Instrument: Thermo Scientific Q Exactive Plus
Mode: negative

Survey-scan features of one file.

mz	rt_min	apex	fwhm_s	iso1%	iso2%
273.1717	8.49	6.5e5	8	15	-
280.0294	8.49	1.8e5	4	14	-
711.2887	8.51	1.1e6	3	40	11
112.9858	8.51	1.0e6	55	-	-
911.5620	8.51	8.1e5	3	43	14
324.1335	8.51	3.4e5	16	34	-
352.1555	8.51	2.0e5	3	38	-
1004.5913	8.51	1.8e5	3	42	15
659.1272	8.51	1.2e5	3	33	-
323.1510	8.52	2.5e5	3	22	-
693.2782	8.52	2.5e5	3	36	10
411.2150	8.53	1.1e5	4	26	15
373.1304	8.55	4.0e5	3	23	-
461.1865	8.55	1.2e5	4	29	-
1001.5806	8.56	3.2e5	7	-	-
293.1041	8.56	2.4e5	4	16	-
347.0783	8.59	1.5e5	3	21	-
270.1721	8.60	1.1e5	19	15	-
429.1778	8.61	5.8e5	3	21	4
399.1308	8.61	4.7e5	4	20	3
146.9664	8.61	4.6e5	11	-	-
563.3830	8.61	3.1e5	2	33	8
289.0364	8.61	1.8e5	3	14	-
1002.5840	8.61	1.5e5	7	36	-
925.5426	8.61	1.1e5	7	53	14
169.0148	8.61	1.1e5	3	-	-
151.0041	8.61	1.0e5	3	-	-
332.1416	8.62	4.4e5	3	18	61
443.1950	8.63	6.4e5	3	24	-
387.1098	8.63	2.0e5	3	20	-
434.1945	8.63	1.6e5	3	23	-
343.2136	8.64	6.7e5	17	21	2
955.5730	8.64	6.6e5	3	49	16
443.1762	8.64	3.2e5	4	25	-
1048.6193	8.64	1.4e5	4	48	20
466.2937	8.64	1.3e5	4	24	-
475.1835	8.65	5.6e5	3	23	6
387.1860	8.65	1.4e5	4	24	-
449.1613	8.66	1.4e5	3	26	-
241.1090	8.68	6.0e5	3	13	-
273.1717	8.68	5.1e5	4	15	-
197.0826	8.68	2.0e5	3	11	-
740.2804	8.68	1.6e5	3	45	-
1045.6085	8.69	2.9e5	7	-	-
200.1299	8.69	1.6e5	3	11	-
334.1630	8.71	7.2e5	4	14	-
489.1628	8.71	1.5e5	3	30	-
343.0867	8.71	1.5e5	3	17	-
356.1836	8.71	1.0e5	4	-	-
645.2909	8.72	1.1e5	4	-	-
1046.6121	8.73	1.5e5	7	34	-
374.1733	8.74	1.2e5	4	21	-
466.2360	8.75	6.0e5	3	27	5
155.1083	8.75	3.0e5	4	10	-
969.5529	8.75	1.0e5	7	46	-
999.6011	8.76	5.0e5	3	50	16
549.2583	8.76	4.3e5	3	29	6
380.1475	8.76	2.3e5	3	23	-
345.2293	8.76	2.1e5	13	-	-
480.2980	8.76	1.4e5	3	-	-
1092.6268	8.76	1.2e5	3	50	18
429.1964	8.77	3.3e5	4	23	-
319.1672	8.78	4.6e5	4	18	-
257.1669	8.78	2.9e5	4	16	-
365.1728	8.78	2.8e5	4	22	-
466.2935	8.78	1.6e5	3	29	-
301.1568	8.78	1.1e5	4	21	-
385.0940	8.79	3.1e5	3	22	-
415.1410	8.79	1.9e5	3	25	-
255.1512	8.79	1.1e5	5	17	-
229.0818	8.81	3.6e5	3	22	-
1089.6154	8.81	2.6e5	6	50	-
228.0741	8.81	2.5e5	6	26	-
445.1910	8.81	2.0e5	3	25	-
457.1549	8.81	1.2e5	6	26	-
323.1257	8.81	1.1e5	34	36	-
363.1574	8.81	9.9e4	5	20	12
401.2016	8.81	1.5e5	3	21	-
473.2041	8.82	4.9e5	3	25	5
443.1576	8.84	4.3e5	3	21	-
257.1305	8.84	3.9e5	3	15	-
514.2859	8.84	2.1e5	3	34	-
279.1359	8.84	1.1e5	3	-	-
273.1717	8.85	1.1e5	3	14	-
677.3050	8.86	1.6e5	4	77	-
327.2187	8.86	1.1e5	5	18	-
519.2097	8.87	7.9e5	3	27	5
480.2979	8.87	1.9e5	4	36	-
214.8807	8.87	1.6e5	84	-	-
1136.6540	8.87	1.0e5	3	53	23
1043.6290	8.88	4.7e5	3	53	16
383.1546	8.88	2.3e5	4	21	-
200.1299	8.89	2.9e5	4	12	-
378.1318	8.89	2.1e5	3	17	-
321.1928	8.89	1.2e5	13	-	-
482.2886	8.90	5.4e5	6	25	4
359.1723	8.90	1.3e5	6	-	-
282.1146	8.92	1.6e5	3	-	-
377.0826	8.92	1.5e5	4	21	-
429.2155	8.93	2.3e5	3	14	-
533.1893	8.93	1.6e5	4	23	-
319.1672	8.94	8.5e5	4	16	-
365.1728	8.94	4.1e5	4	18	6
382.1631	8.94	1.3e5	4	24	-
257.1669	8.95	4.3e5	4	18	-
301.1567	8.95	1.8e5	4	19	-
287.1509	8.95	1.2e5	4	15	-
179.0356	8.95	1.1e5	4	-	-
351.1072	8.96	1.3e5	6	18	-
112.9859	8.96	1.1e6	41	-	-
1133.6429	8.96	2.5e5	6	55	-
464.2049	8.96	1.7e5	3	27	-
245.1402	8.96	1.2e5	6	12	-
229.1088	8.99	3.8e5	3	13	-
1087.6364	8.99	3.6e5	3	52	18
487.2387	8.99	1.3e5	4	26	-
675.2688	9.00	1.4e5	3	39	-
373.1304	9.00	1.0e5	4	19	-
333.1468	9.01	1.2e5	5	23	-
517.2304	9.02	4.9e5	3	27	6
1178.6729	9.02	1.1e5	6	33	-
380.1472	9.03	5.3e5	3	18	-
357.2040	9.03	2.8e5	6	23	-
490.2781	9.04	1.1e6	3	25	4
370.2355	9.04	2.2e5	3	16	-
501.2176	9.04	2.0e5	3	29	-
385.1391	9.04	1.1e5	3	19	-
487.1833	9.05	3.7e5	4	25	6
563.2357	9.06	9.8e5	4	29	6
447.2069	9.06	2.6e5	4	22	-
1177.6697	9.06	1.6e5	6	-	-
345.1466	9.06	1.4e5	3	17	-
187.8616	9.08	2.2e5	43	-	-
1131.6635	9.09	2.7e5	4	59	24
505.2030	9.09	1.3e5	3	26	-
255.1148	9.10	1.2e5	4	16	-
424.1739	9.13	1.4e5	3	19	-
577.2152	9.13	1.1e5	8	33	-
487.2393	9.14	1.6e5	4	29	-
516.2943	9.14	1.5e5	4	23	-
327.2187	9.14	1.1e5	21	20	-
267.1246	9.17	8.3e5	4	16	1
494.2458	9.17	3.0e5	3	52	-
223.1347	9.17	1.2e5	4	17	-
443.1756	9.18	1.2e5	4	-	-
1175.6900	9.19	2.4e5	3	57	22
347.1621	9.19	2.4e5	3	21	-
312.1251	9.19	1.7e5	4	21	-
466.2935	9.19	1.6e5	5	24	-
393.2293	9.19	1.5e5	3	23	-
561.2564	9.20	4.3e5	3	29	8
398.1653	9.20	1.2e5	3	25	-
464.1871	9.20	1.0e5	3	29	-
146.9664	9.21	5.9e5	36	-	-
362.1191	9.21	1.4e5	3	16	-
497.3135	9.23	2.0e5	3	27	-
269.0941	9.23	1.1e5	3	16	-
281.1039	9.24	8.2e5	3	14	-
364.1738	9.24	6.1e5	4	38	-
531.2099	9.24	3.4e5	4	26	7
624.2524	9.24	1.3e5	3	34	-
238.1093	9.24	1.0e5	4	-	-
350.0137	9.25	1.1e5	5	15	-
464.1004	9.25	1.1e5	4	28	-
427.1807	9.26	2.6e5	3	21	-
414.1894	9.26	1.9e5	3	17	-
445.1913	9.27	5.1e5	4	23	-
167.1082	9.27	3.4e5	3	12	-
356.2089	9.27	2.0e5	3	24	-
353.1041	9.27	1.8e5	3	21	-
189.8587	9.27	1.4e5	43	-	-
596.2779	9.27	1.3e5	3	58	-
167.0719	9.27	1.2e5	4	-	-
727.3777	9.27	1.1e5	11	40	-
569.3167	9.28	2.9e5	4	34	-
371.1148	9.28	2.9e5	3	20	-
431.2126	9.28	2.1e5	3	22	-
429.1963	9.29	8.2e5	4	22	3
373.1303	9.29	4.9e5	4	21	-
345.2292	9.30	2.5e5	9	-	-
500.2704	9.30	2.6e5	4	28	-
621.2415	9.30	1.1e5	8	32	-
317.1979	9.30	1.0e5	7	17	-
259.0984	9.32	2.2e5	3	16	-
294.1136	9.32	1.7e5	3	34	-
542.2446	9.33	9.4e5	3	28	-
443.1757	9.33	1.5e5	4	28	-
487.2386	9.34	1.2e5	7	31	-
112.9859	9.36	1.1e6	8	-	-
526.2495	9.36	5.2e5	3	30	-
605.2831	9.36	3.8e5	3	31	8
262.6213	9.36	1.7e5	3	31	-
285.0412	9.38	2.9e5	4	16	-
301.2029	9.38	1.7e5	4	17	-
503.3392	9.39	2.1e5	4	36	7
668.2785	9.40	1.4e5	3	33	9
411.1858	9.40	1.1e5	4	24	-
544.2600	9.41	4.6e5	3	31	4
269.1402	9.41	4.3e5	3	15	-
575.2360	9.41	3.1e5	3	29	7
